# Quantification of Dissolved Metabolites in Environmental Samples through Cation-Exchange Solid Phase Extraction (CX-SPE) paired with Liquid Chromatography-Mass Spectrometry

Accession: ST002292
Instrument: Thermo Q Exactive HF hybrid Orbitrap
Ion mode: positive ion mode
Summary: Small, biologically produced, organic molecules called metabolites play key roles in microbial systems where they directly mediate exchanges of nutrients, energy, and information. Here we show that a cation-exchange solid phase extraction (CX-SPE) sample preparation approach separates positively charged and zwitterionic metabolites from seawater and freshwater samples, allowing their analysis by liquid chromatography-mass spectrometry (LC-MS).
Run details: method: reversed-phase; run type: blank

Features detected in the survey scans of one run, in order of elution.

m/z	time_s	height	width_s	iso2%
155.994	557	1.4e5	36	-
124.041	558	1.5e5	14	-
143.060	558	1.6e5	8	-
110.522	558	4.8e5	11	-
451.185	559	2.9e5	6	-
123.551	559	1.1e5	11	-
460.194	559	1.1e5	5	-
410.158	559	1.6e5	6	-
163.003	559	2.0e5	3	-
272.259	560	4.0e5	4	-
209.008	560	1.7e5	7	-
142.034	561	1.2e5	6	-
111.021	561	4.5e5	9	-
276.599	561	1.1e5	4	-
188.564	561	3.5e5	5	-
143.011	561	2.6e5	7	-
288.290	561	1.6e5	3	-
110.522	562	4.8e5	52	-
167.994	562	1.4e5	5	-
284.144	562	1.1e5	5	-
143.012	562	2.8e5	3	-
325.171	562	1.5e5	5	-
498.176	562	1.0e5	4	-
304.191	562	1.7e5	4	-
298.180	563	1.3e5	2	-
257.168	563	2.3e5	10	-
163.003	564	1.9e5	5	-
124.043	564	1.4e5	1	-
222.552	564	2.2e5	10	-
104.532	564	1.3e5	2	-
288.253	565	2.4e5	4	-
225.030	565	2.2e5	69	-
349.220	565	1.1e5	2	-
339.069	565	1.1e5	7	-
143.060	565	1.8e5	7	-
201.035	565	5.8e5	1	-
174.034	565	4.9e5	234	-
143.011	565	2.8e5	11	-
382.057	565	2.6e5	4	-
348.217	566	3.4e5	3	-
170.097	566	1.0e5	20	-
451.221	566	1.1e5	6	-
278.248	566	3.0e5	8	-
291.116	566	1.0e5	7	-
437.175	566	1.0e5	5	-
91.030	566	1.0e5	11	-
163.003	567	1.7e5	2	-
188.563	567	3.0e5	2	-
472.212	567	1.1e5	3	-
438.189	567	3.7e5	6	-
392.243	567	3.4e5	2	-
301.180	567	2.1e5	2	-
488.226	567	2.0e5	6	-
216.097	567	1.5e5	37	-
453.217	567	1.3e5	4	-
304.612	567	1.3e5	6	-
456.200	567	1.0e5	5	-
288.290	568	4.6e5	3	-
290.614	569	2.7e5	6	-
348.599	569	1.6e5	5	-
143.485	569	1.1e5	13	-
372.118	569	1.1e5	4	-
439.193	569	9.8e4	6	-
163.003	570	1.6e5	4	-
436.270	570	1.5e5	3	-
188.563	570	3.0e5	3	-
94.546	570	1.9e5	21	-
143.012	572	1.7e5	2	-
188.563	573	3.1e5	4	-
315.196	573	1.6e5	3	-
214.253	573	1.4e5	4	-
524.323	573	1.2e5	2	-
143.060	574	1.8e5	3	-
218.050	574	1.0e5	2	-
380.078	574	2.7e5	3	-
430.202	574	1.7e5	3	-
223.064	574	1.6e5	4	-
519.187	574	1.1e5	5	-
319.133	574	1.0e5	5	-
514.317	574	3.9e5	3	-
485.176	574	1.7e5	3	-
437.194	575	2.8e5	2	-
119.086	575	2.7e5	3	-
281.139	575	1.8e5	2	-
243.091	575	1.7e5	2	-
369.113	575	1.2e5	3	-
167.549	575	1.2e5	4	-
135.081	575	2.6e5	2	-
247.596	575	2.2e5	3	-
267.091	575	1.1e5	4	-
453.168	575	1.0e5	3	-
163.003	575	1.8e5	4	-
268.110	575	1.6e5	3	-
612.375	575	1.0e5	2	-
222.552	576	2.0e5	11	-
124.043	576	1.2e5	3	-
143.011	576	2.7e5	6	-
331.133	577	1.1e5	7	-
288.290	577	3.6e5	2	-
143.060	577	1.7e5	3	-
188.563	577	2.9e5	2	-
114.559	578	1.0e5	13	-
178.991	578	9.6e4	17	-
163.003	578	2.1e5	6	-
297.073	579	2.4e5	4	-
562.287	579	1.7e5	3	-
534.255	579	3.1e5	3	-
188.563	579	2.5e5	1	-
294.100	579	1.2e5	3	-
539.210	579	1.2e5	2	-
143.060	580	1.7e5	4	-
327.159	580	1.4e5	3	-
317.212	580	2.9e5	4	-
167.549	580	1.3e5	9	-
111.021	581	4.5e5	12	-
188.563	581	3.5e5	3	-
339.069	581	9.4e4	3	-
111.541	581	3.6e5	17	-
468.166	581	1.1e5	3	-
355.238	583	2.1e5	3	-
163.003	583	1.7e5	2	-
142.034	583	1.4e5	2	-
281.248	583	1.1e5	2	-
124.043	583	1.1e5	2	-
143.060	583	1.9e5	3	-
256.227	583	1.2e5	7	-
188.563	583	3.6e5	6	-
387.233	583	1.5e5	3	-
275.967	583	1.1e5	4	-
219.138	583	1.0e5	2	-
424.174	583	3.4e5	6	-
143.011	583	2.7e5	4	-
291.253	583	1.9e5	3	-
313.235	583	1.5e5	2	-
155.994	583	1.3e5	15	-
299.258	583	1.1e5	3	-
474.210	584	2.3e5	5	-
360.181	584	4.3e5	3	-
308.280	584	4.0e5	3	-
332.150	584	3.0e5	3	-
283.607	584	2.6e5	3	-
315.123	584	2.2e5	3	-
437.205	584	9.9e4	6	-
337.105	584	3.9e5	4	-
341.591	584	1.3e5	4	-
279.207	585	3.6e5	4	-
439.201	585	1.0e5	4	-
230.248	585	1.9e5	3	-
430.202	585	1.1e5	4	-
229.969	585	1.0e5	13	-
335.279	586	2.8e5	3	-
143.011	586	2.6e5	7	-
111.021	586	4.0e5	3	-
357.261	587	1.2e5	4	-
172.032	587	3.7e5	116	-
405.186	587	1.3e5	3	-
124.087	587	4.4e5	113	-
124.041	587	1.7e5	6	-
239.623	587	1.3e5	3	-
379.306	587	1.7e5	3	-
315.253	587	1.1e5	3	-
356.280	587	9.8e4	2	-
297.243	588	1.4e5	2	-
332.280	588	1.2e5	3	-
212.032	588	1.0e5	4	-
401.288	588	1.7e5	2	-
143.060	588	1.6e5	2	-
279.232	588	1.2e5	3	-
194.975	588	1.2e5	3	-
111.021	588	4.2e5	3	-
385.217	588	1.5e5	4	-
440.359	589	3.7e5	2	-
331.230	589	2.5e5	5	-
163.003	589	1.8e5	2	-
265.216	589	1.3e5	3	-
219.138	589	9.6e4	2	-
484.385	590	1.2e5	3	-
299.258	590	1.4e5	2	-
299.034	590	1.1e5	6	-
387.233	591	1.2e5	4	-
111.021	591	3.8e5	2	-
188.563	591	2.8e5	3	-
94.547	592	1.3e5	3	-
142.034	593	1.2e5	2	-
209.008	593	1.4e5	3	-
194.975	593	1.2e5	5	-
111.021	594	4.3e5	4	-
200.201	594	1.4e5	3	-
370.160	594	1.2e5	4	-
261.969	594	9.6e4	8	-
188.564	594	4.0e5	6	-
411.186	594	2.5e5	3	-
452.205	594	2.3e5	5	-
442.202	594	1.6e5	4	-
502.242	594	1.3e5	5	-
313.180	594	1.0e5	3	-
355.607	595	1.1e5	4	-
494.235	595	2.0e5	5	-
163.003	595	1.3e5	2	-
297.622	596	1.7e5	5	-
